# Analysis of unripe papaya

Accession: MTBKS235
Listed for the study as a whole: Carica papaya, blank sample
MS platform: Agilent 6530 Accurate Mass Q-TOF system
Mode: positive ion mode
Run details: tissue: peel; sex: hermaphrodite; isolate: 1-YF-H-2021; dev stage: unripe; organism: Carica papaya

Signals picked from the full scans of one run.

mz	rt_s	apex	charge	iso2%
121.051	135	2.9e4	-	-
81.938	135	4.7e3	-	-
140.954	135	4.1e3	-	-
109.032	135	3.2e3	-	-
922.010	137	1.3e5	1	3
130.967	137	3.7e3	-	-
193.930	137	3.6e3	-	-
122.964	137	7.1e3	-	-
249.071	138	8.5e3	1	-
284.098	140	3.6e3	-	-
262.128	140	1.4e4	-	-
280.139	141	3.8e4	1	-
216.123	142	3.8e3	-	-
182.982	142	3.3e3	-	-
172.976	143	6.9e3	-	-
189.990	143	3.4e3	-	-
118.086	144	8.8e4	1	-
72.081	144	2.4e4	-	-
128.951	144	6.3e3	-	-
72.938	147	4.5e3	-	-
113.964	147	7.5e3	-	-
277.971	147	3.7e3	-	-
293.008	147	3.3e3	-	-
322.969	148	6.8e3	-	-
502.115	148	4.4e3	-	-
229.974	148	1.9e4	-	-
321.962	149	9.1e3	-	-
263.088	151	3.5e3	-	-
158.000	158	4.7e3	-	-
96.961	159	3.9e3	-	-
922.010	159	1.5e5	1	-
121.051	159	3.9e4	1	-
141.958	160	2.5e4	-	-
922.010	161	1.4e5	-	-
206.065	161	1.9e4	1	-
182.982	161	3.5e3	-	-
140.954	161	3.5e3	-	-
175.976	163	4.9e3	-	-
308.090	163	8.7e3	-	-
256.128	163	7.9e3	-	-
274.092	165	1.9e4	1	-
123.055	165	9.0e3	-	-
158.966	166	1.8e4	-	-
307.083	166	8.4e3	2	-
157.966	167	3.4e3	-	-
923.012	168	2.6e4	-	-
97.969	169	7.0e3	-	-
150.058	170	4.6e3	-	-
130.967	170	3.3e3	-	-
226.143	173	7.0e4	1	-
344.132	175	8.1e3	1	-
314.092	175	7.4e3	1	-
130.050	175	4.8e4	1	-
276.144	175	8.7e3	1	-
268.104	175	5.8e3	1	-
428.165	175	7.6e3	1	-
294.154	176	2.9e4	1	5
202.143	176	2.4e4	1	-
165.054	177	7.8e3	-	-
182.080	177	4.0e4	-	-
136.075	177	8.7e3	-	-
140.953	177	3.2e3	-	-
176.091	178	8.4e3	1	-
183.084	178	4.6e3	-	-
924.014	180	4.8e3	-	-
121.051	181	3.2e4	-	-
923.012	183	2.7e4	-	-
132.102	186	1.0e5	1	-
86.097	186	2.0e4	1	-
429.149	187	1.0e4	-	-
228.159	198	1.7e4	1	-
924.014	200	4.6e3	1	-
922.010	202	1.4e5	-	-
121.051	202	3.5e4	-	-
442.181	203	4.3e3	1	-
86.097	204	1.3e4	-	-
133.104	204	5.4e3	-	-
132.102	205	6.8e4	-	-
924.014	206	4.5e3	-	-
228.159	217	3.9e3	-	-
184.060	219	3.7e3	-	-
922.010	224	1.4e5	1	-
121.051	224	3.2e4	-	-
922.010	248	1.4e5	1	3
121.051	248	3.9e4	-	-
270.133	258	5.4e3	-	-
158.001	261	4.2e3	-	-
130.966	261	3.2e3	-	-
924.014	267	4.5e3	-	-
922.010	268	1.4e5	-	-
121.051	268	3.1e4	-	-
923.012	270	2.7e4	-	-
272.185	279	4.3e3	-	-
922.010	292	1.4e5	1	4
121.051	292	3.4e4	-	-
924.014	295	4.9e3	1	-
922.010	314	1.5e5	1	-
121.051	314	3.4e4	-	-
922.010	336	1.5e5	1	-
121.051	336	3.5e4	-	-
924.014	357	5.1e3	-	-
922.010	358	1.5e5	1	-
121.051	359	3.4e4	-	-
922.010	360	1.5e5	-	-
167.089	367	4.5e3	-	-
120.080	367	1.5e4	-	-
166.085	368	3.9e4	-	-
924.014	372	4.6e3	-	-
121.051	381	3.3e4	-	-
923.012	381	3.0e4	-	-
232.980	386	3.6e3	-	-
272.185	389	1.1e4	-	-
922.010	403	1.5e5	1	3
121.051	403	3.3e4	1	-
515.150	415	3.4e3	-	-
924.014	419	4.7e3	-	-
122.053	422	3.3e3	-	-
922.010	425	1.5e5	1	-
121.051	425	3.3e4	-	-
924.014	439	5.2e3	-	-
922.010	447	1.6e5	1	-
121.051	447	4.3e4	-	-
134.060	448	5.3e3	-	-
924.014	461	5.0e3	-	-
923.012	466	2.9e4	-	-
922.010	467	1.5e5	-	-
121.051	469	3.5e4	1	-
182.982	470	3.4e3	-	-
158.001	478	3.6e3	-	-
924.013	480	5.3e3	-	-
922.010	489	1.6e5	-	-
121.051	489	3.5e4	-	-
923.012	491	3.0e4	-	-
175.976	497	3.7e3	-	-
158.001	507	3.5e3	-	-
922.010	511	1.5e5	1	4
121.051	512	3.4e4	-	-
922.010	532	1.5e5	1	-
121.051	533	3.3e4	-	-
924.013	534	4.7e3	-	-
922.010	537	1.6e5	-	-
924.014	537	5.1e3	-	-
923.012	557	3.1e4	-	-
121.051	557	3.4e4	-	-
923.012	559	2.9e4	1	-
922.010	579	1.5e5	-	-
121.051	579	3.5e4	-	-
232.980	581	4.2e3	-	-
924.014	597	5.4e3	-	-
923.012	599	3.2e4	-	-
922.010	600	1.7e5	-	-
121.051	601	3.7e4	-	-
924.013	612	5.3e3	-	-
121.051	621	3.3e4	1	-
923.012	621	3.1e4	-	-
922.010	623	1.5e5	-	-
923.012	625	3.0e4	-	-
924.014	631	5.2e3	-	-
182.983	631	3.4e3	-	-
922.010	643	1.6e5	-	-
121.051	645	3.4e4	-	-
924.014	652	5.3e3	-	-
922.010	664	1.6e5	-	-
923.012	666	3.0e4	-	-
121.051	667	3.4e4	-	-
924.014	684	5.6e3	-	-
121.051	687	3.3e4	-	-
922.010	688	1.5e5	1	-
182.982	691	3.4e3	-	-
314.105	708	1.1e4	-	-
922.010	711	1.6e5	1	4
121.051	711	3.5e4	-	-
152.052	712	4.8e3	-	-
168.047	712	2.7e4	-	-
312.089	712	3.7e3	1	-
330.100	713	6.7e3	-	-
924.014	714	4.7e3	-	-
922.010	733	1.5e5	1	-
121.051	733	3.3e4	-	-
924.014	735	4.9e3	-	-
923.012	754	2.9e4	-	-
922.010	755	1.5e5	-	-
121.051	755	3.1e4	-	-
149.044	756	9.0e3	1	11
133.067	756	3.5e3	-	-
176.930	757	4.1e3	-	-
249.995	758	3.4e3	-	-
232.980	758	6.1e3	-	-
924.014	759	5.3e3	1	-
922.010	775	1.4e5	-	-
121.051	775	3.6e4	-	-
923.012	777	2.8e4	-	-
923.012	779	2.7e4	-	-
924.013	799	4.9e3	-	-
922.010	799	1.3e5	-	-
121.051	799	3.6e4	-	-
923.012	802	2.5e4	-	-
370.233	805	1.3e4	-	-
140.953	807	3.2e3	-	-
924.014	815	4.7e3	-	-
